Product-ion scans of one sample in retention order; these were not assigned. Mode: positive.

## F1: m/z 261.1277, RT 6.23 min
strong (>30%): 122.0152 238.1060 187.0133 84.9584 94.0660 195.0143 165.0070 240.9903 216.0528 239.9652 240.8810

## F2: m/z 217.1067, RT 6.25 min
strong (>30%): 217.1060
medium (5-30%): 205.0033 151.9795 185.9903 192.9861 207.0723

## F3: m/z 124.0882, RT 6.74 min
strong (>30%): 124.0869
medium (5-30%): 110.0351

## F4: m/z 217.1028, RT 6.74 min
strong (>30%): 217.1066
medium (5-30%): 196.0700
weak (<5%): 211.0201 160.1186 152.9804 80.9477 97.9945 174.9720 181.1538 205.0331

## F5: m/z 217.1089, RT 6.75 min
strong (>30%): 133.9245 195.1188 116.9771 182.0889 189.0984 174.1185 198.0626 151.9424 170.9505

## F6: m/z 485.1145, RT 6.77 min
strong (>30%): 485.1139
medium (5-30%): 106.0410 319.9934 482.3223 431.0466 137.0567 347.0767 320.9618
weak (<5%): 411.4510 192.9684 299.0579 313.1966 370.1234 464.2135

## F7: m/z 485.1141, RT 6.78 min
strong (>30%): 485.1140
weak (<5%): 167.0709 393.2346 390.2462 482.2090 483.1097 224.0545 267.9982 283.1747 365.0018 461.7084 419.0087 357.1488 218.0673

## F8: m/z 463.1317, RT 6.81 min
strong (>30%): 299.0649 223.0645 225.0433 300.0621
medium (5-30%): 226.0423 281.0530 297.1132 355.0702 297.0764 182.9672 356.0724 301.0645 149.0467 265.1476

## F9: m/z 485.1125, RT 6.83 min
strong (>30%): 485.1108
medium (5-30%): 365.0969
weak (<5%): 223.0602 482.2405 300.0557 442.3507 184.0760 443.2668 301.0594 195.0744 203.0160 226.0411 285.0006 423.1898

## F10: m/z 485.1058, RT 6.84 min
strong (>30%): 412.0140 357.0674 282.9748 440.0451 264.8896 223.0538 248.0759 87.0556 272.9622 367.1188 419.0448 477.9794 483.2778 300.0704

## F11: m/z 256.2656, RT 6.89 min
strong (>30%): 256.2620
medium (5-30%): 225.1138 244.9664 85.1029 127.1487 199.0916 216.1653 237.0271 184.9047

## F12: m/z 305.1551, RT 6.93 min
strong (>30%): 305.1580
medium (5-30%): 186.9436 208.0277 161.0142 261.9970 275.0922 303.1885 253.0789 182.0536 294.0418

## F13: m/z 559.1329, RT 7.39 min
strong (>30%): 559.1302
medium (5-30%): 224.0687 497.0395 297.0854 472.0295 557.3683 258.0845 191.0627 373.0987 396.8844 504.1963 374.0799 441.0516 538.0249

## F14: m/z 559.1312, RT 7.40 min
strong (>30%): 559.1289
medium (5-30%): 225.0559
weak (<5%): 357.0746 394.9542 373.1028 373.1294 224.0121 367.0111 224.0649 302.0635 356.0781 556.0775 374.1045 494.9338

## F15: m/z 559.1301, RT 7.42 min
strong (>30%): 559.1299
weak (<5%): 224.0614 357.0703 223.0643 373.1001 225.0535 374.1006 547.3560 301.0633 297.0851 132.9937 293.1758 372.1022 242.9862

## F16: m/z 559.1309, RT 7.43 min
strong (>30%): 559.1293
weak (<5%): 227.0429 223.0504 372.0900 355.0805 373.0948 357.0765 288.0142 223.0723 267.9971 552.0178 371.0951 298.0961 299.0597

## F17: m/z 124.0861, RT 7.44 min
strong (>30%): 124.0876
medium (5-30%): 84.0811

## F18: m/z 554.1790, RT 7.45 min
strong (>30%): 371.0938 223.0625 225.0427
medium (5-30%): 372.1017 373.0937 299.0557 285.0083 355.0675 227.0419 266.7635 445.1216 281.0528 300.0598 357.0435

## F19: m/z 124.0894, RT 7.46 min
strong (>30%): 124.0863
weak (<5%): 116.9705

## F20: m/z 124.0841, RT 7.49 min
strong (>30%): 124.0854
weak (<5%): 121.9669

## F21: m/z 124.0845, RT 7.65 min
strong (>30%): 124.0865
medium (5-30%): 123.0916

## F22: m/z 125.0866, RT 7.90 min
strong (>30%): 83.0618 115.9707 123.1014 106.0335
medium (5-30%): 119.9608

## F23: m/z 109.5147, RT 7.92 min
strong (>30%): 97.0113 88.0042 106.0139 87.0054
medium (5-30%): 96.0129 78.0002 78.9999 84.0132 89.0082 98.0054 86.0056
weak (<5%): 97.1166

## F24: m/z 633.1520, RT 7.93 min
strong (>30%): 633.1490
medium (5-30%): 372.0936 373.1010 357.0692 287.0095 356.0703 371.0975 374.0939
weak (<5%): 225.0556 223.0625 167.0557 355.0767 391.1037 267.0000

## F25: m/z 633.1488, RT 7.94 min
strong (>30%): 633.1503
medium (5-30%): 371.0982 373.1063
weak (<5%): 355.0733 225.0616 357.0737 374.0974 210.0328 184.0902 281.0497 300.0493 268.9974 585.3802 356.0844

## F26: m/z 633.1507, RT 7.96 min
strong (>30%): 633.1510
medium (5-30%): 373.1044 357.0714
weak (<5%): 372.1271 299.0756 223.0628 375.1045 285.0247 371.1046 283.0544 287.0057 372.0995 232.1255 92.0584

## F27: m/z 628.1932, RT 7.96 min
strong (>30%): 371.1000 355.0691
medium (5-30%): 225.0424 299.0628 297.0806 285.0112 372.1017 266.9997 223.0601 357.0686 224.0599 282.0576 281.0526 286.0097

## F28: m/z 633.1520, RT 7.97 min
strong (>30%): 633.1490
medium (5-30%): 355.0669 223.0605
weak (<5%): 225.0402 286.9993 372.1154 447.1108 631.2900 301.0536 169.0500 283.0489 371.1136 299.0558 75.0542

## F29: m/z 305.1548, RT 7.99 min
strong (>30%): 305.1568
medium (5-30%): 205.9746 303.1260 162.9061 107.0677 303.1472 80.9467 207.0778 270.0622

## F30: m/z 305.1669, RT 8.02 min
strong (>30%): 80.9484 222.1091 172.8865 109.1045
medium (5-30%): 195.2155 242.8350

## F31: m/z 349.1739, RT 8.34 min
strong (>30%): 151.0375 209.1000 291.1985 332.1845 315.1484 248.1654 309.1294

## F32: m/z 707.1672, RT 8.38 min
strong (>30%): 707.1739
medium (5-30%): 299.0702 705.4524 183.0630 499.3863 564.2547 523.4633 223.1483 291.1486 373.0961 485.2888 388.7704 521.2399 689.6267

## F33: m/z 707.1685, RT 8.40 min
strong (>30%): 707.1720
weak (<5%): 223.0602 373.0949 705.6096 644.0154 393.3092 447.1205 446.1202 371.1006 226.0437 166.1212 283.0266 372.1059 159.0785

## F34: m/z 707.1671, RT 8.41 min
strong (>30%): 707.1679
medium (5-30%): 373.1022 361.0204 228.7732
weak (<5%): 287.0116 704.2023 300.0761 356.0732 181.1251 299.0658 372.0861 460.9991 302.0587 446.1314

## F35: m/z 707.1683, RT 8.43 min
strong (>30%): 707.1697
medium (5-30%): 371.1052 357.0609 622.0249 373.0978 282.0529 111.0655 644.0189 523.4863 624.8762
weak (<5%): 181.0784 135.0064 283.9743 115.0891

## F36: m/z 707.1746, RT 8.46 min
strong (>30%): 707.1712
medium (5-30%): 223.0386 357.0780 217.8716 191.1083 272.9906 493.6839 413.0298 283.0124 89.0587 373.1143 474.8417 227.0172 314.9488

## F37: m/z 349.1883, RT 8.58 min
strong (>30%): 349.1835
medium (5-30%): 347.1689 237.0512 282.2638 301.0968 167.0764 315.1538

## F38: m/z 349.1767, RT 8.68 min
strong (>30%): 83.0891

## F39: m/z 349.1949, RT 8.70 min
strong (>30%): 142.1690 182.1509 242.1640 305.1486 323.1485 190.0590 332.2416 284.8932 333.2072 290.9392 98.0613 291.1602

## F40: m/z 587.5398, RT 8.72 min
strong (>30%): 587.5472
medium (5-30%): 250.8594 585.4770 506.8685 582.8964 484.2880 559.0102 197.2006 80.9474 353.7992 585.4175 169.0857 547.0884 265.9469

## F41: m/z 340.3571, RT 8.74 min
strong (>30%): 340.3600
medium (5-30%): 338.3431 86.0574
weak (<5%): 97.1002 321.3137 109.0981 212.2055 163.0712 209.1558 240.2210 95.0811 100.0857 156.1368 80.9496

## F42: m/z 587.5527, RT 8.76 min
strong (>30%): 587.5483
medium (5-30%): 184.8924 586.0460 82.9439 566.9545 531.2344 319.1832 80.9522 419.0068 569.7181 152.0791 132.9890 249.0722 339.1512

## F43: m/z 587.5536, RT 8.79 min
strong (>30%): 587.5458
medium (5-30%): 586.0487 182.9675 585.4266 585.4739 290.0188 538.0423
weak (<5%): 284.8083 385.1699 236.9203 558.0140 585.1711 99.0429 162.9102

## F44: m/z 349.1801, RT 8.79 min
strong (>30%): 349.1826
medium (5-30%): 347.1828 151.0973 328.2524 169.0897
weak (<5%): 191.9009 301.2055 80.9478

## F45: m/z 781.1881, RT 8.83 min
strong (>30%): 781.1900
medium (5-30%): 223.0675 372.1008 371.0989 371.0742 284.8123 593.7419 268.8406 779.3193 445.1230 113.1330 216.9212 357.0626 228.0304

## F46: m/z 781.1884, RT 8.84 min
strong (>30%): 781.1900
medium (5-30%): 285.0094 284.8127 306.2492 357.0641 97.0273 297.0766 346.9872 219.9039 299.1459 311.1618 778.7579 171.0835 344.9861

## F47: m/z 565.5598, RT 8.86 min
strong (>30%): 565.5669 282.2777 310.3120
medium (5-30%): 281.2937 311.3109 309.3266 299.3078 327.3368 283.2825 300.3134
weak (<5%): 328.3286 395.2423 284.2897 547.5551

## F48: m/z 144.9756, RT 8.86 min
strong (>30%): 121.9657
medium (5-30%): 131.9624
weak (<5%): 118.9488

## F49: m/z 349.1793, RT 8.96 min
strong (>30%): 349.1845
weak (<5%): 212.1076 274.1718 267.1325 332.1848 255.1752 289.1052 177.9211 300.9054

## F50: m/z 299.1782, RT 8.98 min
strong (>30%): 221.1799 297.2528 256.2777 297.2049 280.2220

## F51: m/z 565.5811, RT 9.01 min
strong (>30%): 282.2790 310.3112
medium (5-30%): 311.3116 283.2889 299.3044 327.3359 309.3306 281.2917 521.4390 527.2242
weak (<5%): 410.7513 299.0629 184.8881 312.3148

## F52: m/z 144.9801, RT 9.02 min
strong (>30%): 121.9667
medium (5-30%): 131.9633 123.0176
weak (<5%): 132.9618 117.9802

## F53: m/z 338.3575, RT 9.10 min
strong (>30%): 321.3208
medium (5-30%): 322.3234 164.1523 85.1037 123.0737 304.3275 86.1034 336.2271 301.1519 209.0905 214.1342 323.3304 111.0788 210.2318

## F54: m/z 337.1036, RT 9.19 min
strong (>30%): 337.1020 321.3098 83.0864 142.1232 335.1823 109.0997 230.0654 254.2435 138.0581 97.1034 335.2230 99.0824 149.1315 177.1647

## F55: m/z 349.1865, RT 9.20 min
strong (>30%): 349.1832
medium (5-30%): 347.1701
weak (<5%): 331.2153 203.0878 90.9604 334.2062 228.1118 288.0072 327.8698 347.2148

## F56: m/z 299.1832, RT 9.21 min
strong (>30%): 299.1832
medium (5-30%): 241.1082 253.1791 255.0096 196.0802 258.2805 80.9513 203.1442 242.1222 256.9091
weak (<5%): 207.0835 253.2109 186.8938 225.1341

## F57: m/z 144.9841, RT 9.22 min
strong (>30%): 121.9652
medium (5-30%): 144.9818 131.9625 123.9615
weak (<5%): 132.9516

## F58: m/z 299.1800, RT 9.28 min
strong (>30%): 299.1822
medium (5-30%): 171.1199 127.1124 255.1289 256.2638 213.9935 253.1736 107.0852 297.2498 253.1433 195.1327 231.1518 233.8904 282.1454

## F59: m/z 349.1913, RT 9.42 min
strong (>30%): 287.1544 132.9781 347.1842 347.3460 249.1479 308.0424 333.2934 217.1073 289.0476 347.1537 308.8172

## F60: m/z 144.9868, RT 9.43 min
strong (>30%): 121.9658
medium (5-30%): 131.9619 123.9637

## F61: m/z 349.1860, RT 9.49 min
strong (>30%): 349.1828
medium (5-30%): 347.1763
weak (<5%): 182.0778 189.0138 344.0011 347.2548 123.1031 250.0478 187.1222 333.1994 278.1242 347.1373 287.1521

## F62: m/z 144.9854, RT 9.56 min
strong (>30%): 121.9650
medium (5-30%): 131.9603
weak (<5%): 121.9310 132.9649 116.9523 80.9408

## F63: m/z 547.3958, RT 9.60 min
strong (>30%): 305.1398 193.0141
medium (5-30%): 113.1317 306.1313 323.1569 190.8932 529.0955 538.9473 545.3572 195.1077 324.1449 545.4619 211.0957 431.0786

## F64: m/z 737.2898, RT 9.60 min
strong (>30%): 569.3765
medium (5-30%): 570.3832 457.2669 571.3944 197.0763 346.7293 74.9360 421.2130 435.2880 588.4171 607.4025 117.0901 383.1667 553.0374

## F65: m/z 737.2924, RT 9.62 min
strong (>30%): 569.3774 570.3871
medium (5-30%): 735.1071 571.3828 356.7303 482.3043 570.4406 515.0342 157.1122 569.2943 571.4225 587.3901 315.1697 409.2690

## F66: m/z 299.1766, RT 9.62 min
strong (>30%): 283.1793 140.9228 253.1694 279.0270 297.1434 233.0448 263.9031 184.8929 254.1754 256.9135

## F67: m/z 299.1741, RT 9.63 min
strong (>30%): 198.9359 225.0870 162.1015 144.0534 242.2109 90.9766 159.1175 89.0593 143.0804 254.9048 229.9973

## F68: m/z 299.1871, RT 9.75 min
strong (>30%): 283.1773 253.1800 269.9253 90.9939 115.9684 244.1103 165.0921 90.9748 161.0952
medium (5-30%): 118.9651 229.1483 237.1785

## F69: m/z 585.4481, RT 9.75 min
strong (>30%): 585.4473
medium (5-30%): 80.9532 558.0058 191.8851 99.0398 383.3380 459.2278 529.3918 565.9976 223.0955 327.1348 419.1988 82.9417 197.0759

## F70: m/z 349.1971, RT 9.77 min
strong (>30%): 347.1677 211.0813 190.9034 347.2246 248.9583 283.1514 129.9867 245.1320 249.1387 251.0908 199.0199 319.1485 347.1319 117.9561

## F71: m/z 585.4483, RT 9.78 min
strong (>30%): 585.4486
weak (<5%): 529.3835 190.9012 123.0407 583.2766 90.9768 558.0208 583.5151 343.0219 109.1037 177.0159 265.1377 282.2770 415.2035

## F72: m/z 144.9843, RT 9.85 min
strong (>30%): 121.9652
medium (5-30%): 144.9807 131.9604
weak (<5%): 116.9517 116.9722

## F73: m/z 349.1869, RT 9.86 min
strong (>30%): 349.1831
medium (5-30%): 347.1893
weak (<5%): 141.0880 329.2964 233.1158 233.0488 178.9882 345.8070 124.0887 82.9480 203.0534 249.1573 309.0203 193.0866

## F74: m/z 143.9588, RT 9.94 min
strong (>30%): 121.9657
medium (5-30%): 131.9609
weak (<5%): 115.9617 98.0966 114.9584 92.9513 131.1334

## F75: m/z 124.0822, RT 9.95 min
strong (>30%): 82.0659 83.0626 107.0591 74.9380

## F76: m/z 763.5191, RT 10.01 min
strong (>30%): 101.0702
medium (5-30%): 335.1966 102.0705 284.9221 696.3069 505.2172 721.0441 222.8823 596.0240 552.3258 489.2080 482.2887 596.3236 222.0410

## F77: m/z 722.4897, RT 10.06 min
strong (>30%): 685.4362 686.4386
medium (5-30%): 663.4558 551.3265 495.2668 664.4703 607.3859 439.2054
weak (<5%): 383.1496 251.0438 620.5910 247.8263 384.1458 720.4727

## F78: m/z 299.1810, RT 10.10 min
strong (>30%): 299.1819
medium (5-30%): 283.1678 107.0691 297.1765
weak (<5%): 228.1038 277.9009 239.1147 263.2040 174.9733 82.9449 253.1825 174.0196 255.1272

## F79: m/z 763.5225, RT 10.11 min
strong (>30%): 101.0713
medium (5-30%): 763.5210 761.6806 747.0886 343.3475 757.7267 409.0660 718.8539 261.1296 559.8218 169.0316 497.1246 309.1740 697.9836

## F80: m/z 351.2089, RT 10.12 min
strong (>30%): 349.1850
medium (5-30%): 351.2130 349.2667 82.9489 132.9883 222.0845 316.1975
weak (<5%): 333.2106 283.0147 303.2411 326.1610

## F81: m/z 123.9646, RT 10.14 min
strong (>30%): 83.0600 107.0576 115.9647 84.0635 116.9721 84.9504

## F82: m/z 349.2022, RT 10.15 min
strong (>30%): 347.1657 107.0471 140.9694 263.0576 281.1286 207.0378 347.2001 251.1409
medium (5-30%): 281.1723 347.2606 301.0603 297.0457

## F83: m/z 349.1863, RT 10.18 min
strong (>30%): 349.1835
medium (5-30%): 347.1957
weak (<5%): 176.0297 303.1293 124.0470 165.0114 284.1595 332.1508

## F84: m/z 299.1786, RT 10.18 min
strong (>30%): 233.0348 132.0983 100.0654 280.1240 181.0685 297.1601 213.0107 230.8825 231.0623 241.1314 283.1861 171.9620 223.1438

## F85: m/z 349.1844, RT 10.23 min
strong (>30%): 349.1828
medium (5-30%): 347.1764 347.2534 347.2289
weak (<5%): 231.0990 90.9782 161.0608 201.9600 283.1555 325.0427 193.0508 275.9530 283.9113 262.1390

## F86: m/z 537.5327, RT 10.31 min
strong (>30%): 282.2781 281.2925
medium (5-30%): 299.3069 299.2780 426.7975 535.0486 535.3888 167.0447 283.2804 173.0763 516.9894 535.2604 293.1643 282.8002

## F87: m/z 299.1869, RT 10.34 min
strong (>30%): 299.1828
medium (5-30%): 253.1788 297.2104 231.0656 283.1717
weak (<5%): 184.8850 115.9601 132.9803 244.9901 275.9900 184.9786 211.0953 275.9616 252.0083

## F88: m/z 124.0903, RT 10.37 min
strong (>30%): 124.0865
weak (<5%): 83.0636 116.9702 95.0696

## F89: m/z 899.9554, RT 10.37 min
strong (>30%): 899.9631
medium (5-30%): 132.9878 553.8741 855.0831 897.0692 558.0249 496.3557 835.9839 669.4610 898.3057 409.2657 528.0563 898.4089 437.7812

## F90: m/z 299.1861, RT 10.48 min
strong (>30%): 299.1841
medium (5-30%): 253.1764 283.1859
weak (<5%): 203.1139 225.1293 94.9442 90.9783 156.9466 284.0136 232.9988 204.9387 231.0431 297.0759 297.1348

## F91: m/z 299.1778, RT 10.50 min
strong (>30%): 297.1684 176.1191 80.9460 89.0581 183.0798 90.9780 297.1338 230.0356 134.0205 195.1277 282.2805 297.2367 135.0023
